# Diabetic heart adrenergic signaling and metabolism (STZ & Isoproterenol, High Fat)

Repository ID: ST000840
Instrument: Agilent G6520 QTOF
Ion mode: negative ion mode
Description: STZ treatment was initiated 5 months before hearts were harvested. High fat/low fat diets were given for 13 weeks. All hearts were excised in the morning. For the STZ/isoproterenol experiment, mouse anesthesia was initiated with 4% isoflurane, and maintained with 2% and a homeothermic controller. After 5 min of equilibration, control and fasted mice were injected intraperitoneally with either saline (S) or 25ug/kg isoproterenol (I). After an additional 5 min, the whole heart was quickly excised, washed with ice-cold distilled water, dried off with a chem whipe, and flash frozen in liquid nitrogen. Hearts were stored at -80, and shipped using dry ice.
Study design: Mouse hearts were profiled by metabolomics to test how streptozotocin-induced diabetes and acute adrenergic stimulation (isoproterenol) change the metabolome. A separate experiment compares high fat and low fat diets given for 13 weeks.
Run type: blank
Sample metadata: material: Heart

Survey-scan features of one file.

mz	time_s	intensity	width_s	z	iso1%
200.879	571	5.2e3	82	-	-
764.504	571	2.7e3	13	-	-
580.658	571	2.4e3	28	-	-
644.616	571	2.3e3	17	-	-
420.758	571	2.3e3	68	-	-
634.643	571	1.9e3	7	-	-
398.868	571	1.8e3	14	-	-
810.508	571	1.6e3	9	-	-
506.749	571	1.6e3	12	-	-
540.661	572	3.7e3	20	-	-
272.869	572	3.0e3	83	-	-
586.659	572	2.8e3	10	-	-
762.519	572	2.6e3	8	-	-
662.540	572	1.9e3	9	-	-
416.941	572	1.8e3	12	-	-
876.480	572	1.7e3	14	-	-
322.869	572	1.7e3	4	-	-
1008.305	572	1.6e3	8	-	-
795.528	573	3.9e3	47	-	-
654.583	573	3.6e3	48	-	-
706.554	573	2.2e3	22	-	-
834.441	573	1.8e3	13	-	-
404.865	573	1.8e3	11	-	-
980.369	573	1.5e3	7	-	-
892.402	573	1.5e3	8	-	-
480.709	574	3.9e3	57	-	-
646.598	574	2.5e3	12	-	-
768.493	574	2.5e3	12	-	-
198.958	574	2.4e3	15	-	-
298.914	574	2.3e3	8	-	-
310.903	574	2.2e3	8	-	-
518.707	574	2.1e3	30	-	-
888.409	574	2.0e3	32	-	-
710.540	574	2.0e3	29	-	-
626.653	574	1.7e3	13	-	-
366.872	574	1.6e3	15	-	-
380.827	574	1.5e3	20	-	-
720.502	574	1.5e3	8	-	-
596.625	575	4.4e3	49	-	-
656.576	575	4.2e3	50	-	-
594.621	575	3.1e3	37	-	-
482.685	575	2.9e3	11	-	-
772.486	575	2.8e3	21	-	-
712.539	575	2.3e3	30	-	-
826.454	575	1.7e3	8	-	-
718.525	575	1.7e3	9	-	-
950.353	575	1.6e3	17	-	-
592.609	576	3.4e3	52	-	-
774.474	576	2.8e3	24	-	-
704.560	576	2.2e3	13	-	-
708.536	576	2.1e3	21	-	-
286.871	576	2.0e3	85	-	-
948.366	576	1.7e3	15	-	-
322.865	576	1.7e3	8	-	-
946.368	576	1.7e3	14	-	-
642.624	576	1.6e3	6	-	-
810.490	576	1.5e3	10	-	-
1006.315	576	1.5e3	12	-	-
816.476	576	1.5e3	9	-	-
682.614	576	1.4e3	12	-	-
538.667	577	4.9e3	57	-	-
578.658	577	3.0e3	26	-	-
726.487	577	2.5e3	41	-	-
830.448	577	2.2e3	45	-	-
416.739	577	2.2e3	54	-	-
822.475	577	2.0e3	7	-	-
292.832	577	1.8e3	55	-	-
754.527	577	1.8e3	7	-	-
938.376	577	1.5e3	7	-	-
900.367	577	1.5e3	8	-	-
776.457	578	2.5e3	15	-	-
298.910	578	2.3e3	9	-	-
788.438	578	2.0e3	12	-	-
354.789	578	1.9e3	49	-	-
152.925	578	1.8e3	13	-	-
780.442	579	3.4e3	42	-	-
422.753	579	3.3e3	49	-	-
478.714	579	2.9e3	60	-	-
638.618	579	2.8e3	22	-	-
534.652	579	2.6e3	49	-	-
316.869	579	2.4e3	7	-	-
890.404	579	1.9e3	15	-	-
959.943	579	1.6e3	94	-	-
886.405	579	1.5e3	10	-	-
398.875	579	1.5e3	8	-	-
434.705	580	4.4e3	56	-	-
598.620	580	4.3e3	36	-	-
482.677	580	3.5e3	8	-	-
372.753	580	2.9e3	59	-	-
764.487	580	2.8e3	8	-	-
770.496	580	2.5e3	21	-	-
762.504	580	2.2e3	7	-	-
840.404	580	2.2e3	37	-	-
356.784	580	2.1e3	53	-	-
240.871	580	2.1e3	91	-	-
696.564	580	2.0e3	12	-	-
834.429	580	1.9e3	15	-	-
900.356	580	1.9e3	21	-	-
826.431	580	1.7e3	6	-	-
825.386	580	1.7e3	6	-	-
698.560	580	1.6e3	11	-	-
884.374	580	1.6e3	4	-	-
474.696	581	3.4e3	56	-	-
414.742	581	3.0e3	62	-	-
832.429	581	2.1e3	30	-	-
838.401	581	2.1e3	26	-	-
340.919	581	1.9e3	16	-	-
728.480	581	1.9e3	34	-	-
894.387	581	1.6e3	11	-	-
1016.274	581	1.5e3	16	-	-
898.362	581	1.5e3	31	-	-
910.413	581	1.4e3	5	-	-
588.622	582	4.2e3	12	-	-
472.701	582	4.0e3	55	-	-
598.609	582	3.9e3	15	-	-
842.402	582	2.1e3	37	-	-
644.605	582	2.0e3	8	-	-
836.413	582	1.8e3	13	-	-
720.498	582	1.7e3	19	-	-
880.396	582	1.7e3	7	-	-
176.034	582	1.6e3	41	-	-
942.320	582	1.5e3	6	-	-
848.388	582	1.5e3	8	-	-
666.532	583	4.0e3	39	-	-
610.573	583	3.9e3	51	-	-
778.439	583	3.3e3	49	-	-
376.747	583	2.9e3	62	-	-
971.280	583	2.4e3	12	-	-
296.830	583	2.3e3	67	-	-
716.525	583	2.1e3	7	-	-
706.532	583	2.1e3	8	-	-
722.493	583	2.0e3	41	-	-
1089.194	583	1.8e3	4	-	-
846.385	583	1.6e3	34	-	-
896.367	583	1.5e3	12	-	-
1008.286	583	1.5e3	15	-	-
548.621	584	6.1e3	50	-	-
590.612	584	4.3e3	49	-	-
252.820	584	3.9e3	62	-	-
784.443	584	3.4e3	41	1	43
600.596	584	3.1e3	17	-	-
430.708	584	3.1e3	55	-	-
470.707	584	2.3e3	10	-	-
672.502	584	2.1e3	67	-	-
614.560	584	1.9e3	13	-	-
718.510	584	1.7e3	11	-	-
320.868	584	1.6e3	24	-	-
755.456	584	1.4e3	29	-	-
374.750	585	4.6e3	56	-	-
648.558	585	3.3e3	7	-	-
658.565	585	2.9e3	24	-	-
670.525	585	2.4e3	38	-	-
662.534	585	2.2e3	27	-	-
958.309	585	1.9e3	26	-	-
1010.272	585	1.6e3	27	-	-
576.667	585	1.5e3	10	-	-
1085.201	585	1.5e3	6	-	-
550.619	586	6.0e3	48	-	-
608.575	586	5.7e3	44	-	-
782.445	586	4.0e3	38	-	-
532.655	586	3.9e3	47	-	-
530.661	586	3.9e3	54	-	-
664.534	586	3.1e3	41	-	-
668.527	586	3.1e3	43	-	-
486.646	586	2.9e3	54	-	-
646.576	586	2.7e3	9	-	-
422.741	586	2.6e3	16	-	-
316.870	586	2.1e3	10	-	-
836.401	586	2.0e3	23	-	-
660.546	586	2.0e3	8	-	-
528.680	586	1.9e3	14	-	-
834.409	586	1.8e3	28	-	-
902.353	586	1.6e3	33	-	-
476.694	586	1.5e3	38	-	-
730.473	586	1.5e3	15	-	-
886.386	586	1.4e3	7	-	-
432.707	587	5.1e3	58	-	-
606.577	587	4.3e3	50	-	-
260.833	587	4.0e3	77	-	-
488.663	587	3.5e3	51	-	-
494.659	587	3.1e3	47	-	-
772.469	587	2.6e3	22	-	-
652.575	587	2.5e3	18	-	-
821.390	587	2.0e3	10	-	-
314.877	587	1.8e3	24	-	-
274.911	587	1.6e3	17	-	-
366.738	587	1.4e3	45	-	-
492.661	588	5.3e3	55	-	-
318.790	588	4.4e3	62	-	-
552.616	588	4.1e3	53	-	-
602.574	588	2.8e3	24	-	-
724.490	588	2.4e3	45	-	-
767.425	588	2.2e3	6	-	-
844.395	588	1.9e3	27	-	-
614.555	588	1.7e3	10	-	-
766.457	589	3.2e3	10	-	-
600.584	589	3.0e3	9	-	-
788.416	589	2.4e3	67	-	-
482.668	590	3.8e3	10	-	-
650.547	590	3.0e3	7	-	-
490.664	591	5.8e3	54	-	-
546.616	591	3.5e3	51	-	-
424.698	591	3.3e3	50	-	-
426.692	591	3.0e3	55	-	-
436.702	591	2.0e3	48	-	-
542.612	592	4.9e3	44	-	-
544.607	592	3.8e3	44	-	-
648.549	592	3.3e3	4	-	-
604.575	592	3.1e3	50	-	-
134.892	592	2.9e3	60	-	-
1084.188	592	2.8e3	64	1	83
880.359	592	2.4e3	11	-	-
660.535	592	2.1e3	18	-	-
636.610	592	2.1e3	16	-	-
554.615	592	1.8e3	40	-	-
412.746	592	1.7e3	16	-	-
484.651	593	4.2e3	49	-	-
540.631	593	3.4e3	8	-	-
263.091	593	2.3e3	27	-	-
658.552	593	2.3e3	17	-	-
528.664	593	1.9e3	18	-	-
308.780	593	1.9e3	52	-	-
1173.125	593	1.8e3	42	1	113
730.462	593	1.6e3	30	-	-
248.826	594	5.6e3	68	-	-
161.985	594	2.9e3	53	-	-
598.599	594	2.7e3	20	-	-
612.570	594	2.3e3	48	-	-
1055.211	595	1.6e3	23	-	-
600.571	596	3.7e3	24	-	-
764.448	596	3.2e3	6	-	-
1082.193	596	1.8e3	57	1	61
848.364	596	1.8e3	66	1	66
886.358	596	1.6e3	6	-	-
853.485	596	1.5e3	36	-	-
316.875	596	1.4e3	10	-	-
104.029	597	3.8e3	45	-	-
258.906	597	3.7e3	21	-	-
1116.163	597	2.7e3	59	-	-
652.563	597	1.8e3	8	-	-
830.432	597	1.4e3	14	-	-
774.443	598	2.7e3	20	-	-
428.689	598	1.8e3	43	-	-
976.262	598	1.5e3	12	-	-
312.894	598	1.4e3	45	-	-
1148.137	599	2.9e3	62	-	-
602.565	599	2.9e3	31	-	-
909.316	599	2.4e3	62	-	-
944.292	599	2.0e3	52	-	-
1000.248	600	3.3e3	63	-	-
540.620	601	3.6e3	24	-	-
648.530	601	3.5e3	8	-	-
1115.163	601	2.4e3	60	-	-
1118.160	601	2.3e3	57	-	-
791.423	601	2.2e3	62	-	-
1144.142	602	3.7e3	62	-	-
997.251	602	2.5e3	59	-	-
1060.203	602	2.2e3	54	1	77
1114.166	602	2.1e3	54	-	-
214.009	602	2.0e3	28	-	-
1176.121	602	1.9e3	43	-	-
271.964	602	1.7e3	23	-	-
762.453	602	1.5e3	10	-	-
1088.181	603	4.5e3	67	1	55
883.331	603	4.1e3	64	-	-
1146.139	603	4.1e3	57	-	-
789.438	603	1.7e3	64	-	-
733.446	603	1.5e3	60	-	-
200.051	603	1.5e3	40	-	-
1003.241	604	1.7e3	51	-	-
1086.184	605	4.6e3	66	-	-
797.396	605	3.4e3	70	-	-
880.338	605	3.1e3	47	-	-
1117.160	605	2.6e3	55	-	-
967.274	605	2.0e3	59	-	-
769.416	605	1.8e3	51	-	-
879.338	605	1.7e3	57	-	-
857.490	605	1.7e3	65	-	-
912.311	606	6.2e3	69	1	55
911.313	606	4.0e3	61	-	-
998.252	606	3.4e3	54	1	97
1027.230	606	2.6e3	63	-	-
772.454	606	1.5e3	10	-	-
662.523	606	1.5e3	11	-	-
212.010	607	5.7e3	40	-	-
650.519	607	3.2e3	10	-	-
1147.139	607	2.8e3	56	-	-
827.372	607	2.4e3	67	-	-
131.039	608	4.6e3	27	-	-
969.270	608	3.6e3	62	-	-
1024.231	608	3.2e3	71	-	-
1145.142	608	3.0e3	64	-	-
974.260	609	3.7e3	65	-	-
884.333	609	3.5e3	63	1	76
1001.245	609	3.0e3	60	-	-
1031.222	609	2.3e3	67	-	-
392.944	609	2.3e3	53	-	-
940.292	610	3.6e3	61	-	-
619.528	610	3.1e3	62	-	-
939.292	610	2.7e3	63	-	-
821.380	610	2.3e3	58	-	-
646.528	610	2.1e3	8	-	-
1119.157	610	1.7e3	57	-	-
996.262	610	1.7e3	20	-	-
822.383	611	3.7e3	55	-	-
941.289	611	3.6e3	61	-	-
1058.204	611	2.9e3	61	1	93
1142.148	611	2.1e3	63	1	101
762.440	611	1.7e3	7	-	-
910.313	612	5.6e3	67	-	-
850.358	612	4.7e3	68	1	66
825.374	612	4.0e3	67	-	-
855.350	612	3.4e3	56	-	-
1090.178	612	3.1e3	67	-	-
971.267	613	3.8e3	57	-	-
650.506	613	3.3e3	45	-	-
1056.208	613	2.4e3	59	-	-
591.548	613	1.5e3	53	-	-
674.489	614	5.7e3	66	-	-
856.349	614	4.8e3	64	-	-
881.335	614	4.5e3	61	-	-
96.916	614	4.4e3	80	-	-
258.908	614	3.8e3	25	-	-
1029.226	614	3.0e3	64	-	-
973.264	614	2.1e3	57	-	-
617.531	614	1.8e3	56	-	-
766.420	614	4.7e3	51	-	-
882.336	614	4.7e3	57	-	-
679.482	614	3.7e3	67	-	-
1087.183	614	3.0e3	58	-	-
1034.214	614	2.3e3	68	-	-
739.437	614	1.9e3	56	-	-
589.550	614	1.6e3	54	-	-
800.387	615	5.4e3	65	-	-
764.426	615	3.6e3	49	-	-
1057.204	615	2.9e3	62	-	-
132.912	615	2.0e3	77	-	-
1092.174	615	1.8e3	60	-	-
886.334	615	1.7e3	49	-	-
735.442	616	3.5e3	68	-	-
916.304	616	2.1e3	61	-	-
742.430	616	1.9e3	57	-	-
1026.228	617	5.7e3	66	-	-
823.377	617	4.4e3	66	-	-
740.434	617	4.1e3	65	-	-
732.448	617	3.6e3	73	-	-
737.439	617	3.6e3	66	-	-
942.292	617	3.1e3	59	1	88
651.503	617	2.3e3	60	-	-
621.525	617	2.1e3	66	-	-
614.539	617	2.1e3	61	-	-
822.535	617	2.0e3	14	-	-
1150.133	617	1.8e3	63	1	46
996.251	617	1.5e3	35	-	-
795.399	618	5.1e3	65	-	-
649.505	618	4.5e3	64	-	-
767.416	618	3.5e3	56	-	-
824.379	619	4.7e3	61	-	-
853.354	619	4.6e3	68	-	-
826.378	619	3.1e3	66	-	-
908.315	619	2.7e3	65	-	-
968.271	620	6.5e3	68	-	-
677.485	620	4.4e3	63	-	-
288.975	620	1.5e3	14	-	-
765.419	621	4.8e3	55	-	-
1032.217	621	4.4e3	69	-	-
647.508	621	4.1e3	66	-	-
966.272	621	3.7e3	70	-	-
852.470	621	3.2e3	86	-	-
763.423	621	2.6e3	63	-	-
675.489	621	2.3e3	61	-	-
1022.238	621	1.5e3	62	-	-
648.510	622	4.6e3	46	-	-
1002.246	622	2.2e3	59	-	-
768.416	624	2.5e3	29	-	-
802.385	624	2.3e3	55	-	-
858.347	624	2.2e3	66	-	-
976.256	624	1.9e3	50	-	-
450.650	624	1.5e3	50	-	-
910.426	626	2.0e3	54	-	-
1149.134	626	1.5e3	60	-	-
556.578	627	5.9e3	56	-	-
508.605	627	3.1e3	58	-	-
566.562	628	5.0e3	54	-	-
258.909	629	3.7e3	30	-	-
646.512	629	2.4e3	37	-	-
684.472	629	1.6e3	50	-	-
796.511	630	5.5e3	94	-	-
624.519	630	3.3e3	58	-	-
568.560	630	1.7e3	40	-	-
271.967	630	1.7e3	25	-	-
332.737	630	1.7e3	52	-	-
374.933	631	1.5e3	29	-	-
198.945	632	2.5e3	54	-	-
1055.206	632	1.6e3	31	-	-
828.368	632	1.4e3	13	-	-
274.780	633	2.6e3	52	-	-
374.935	633	1.5e3	25	-	-
330.740	634	6.1e3	58	-	-
448.650	634	5.1e3	54	-	-
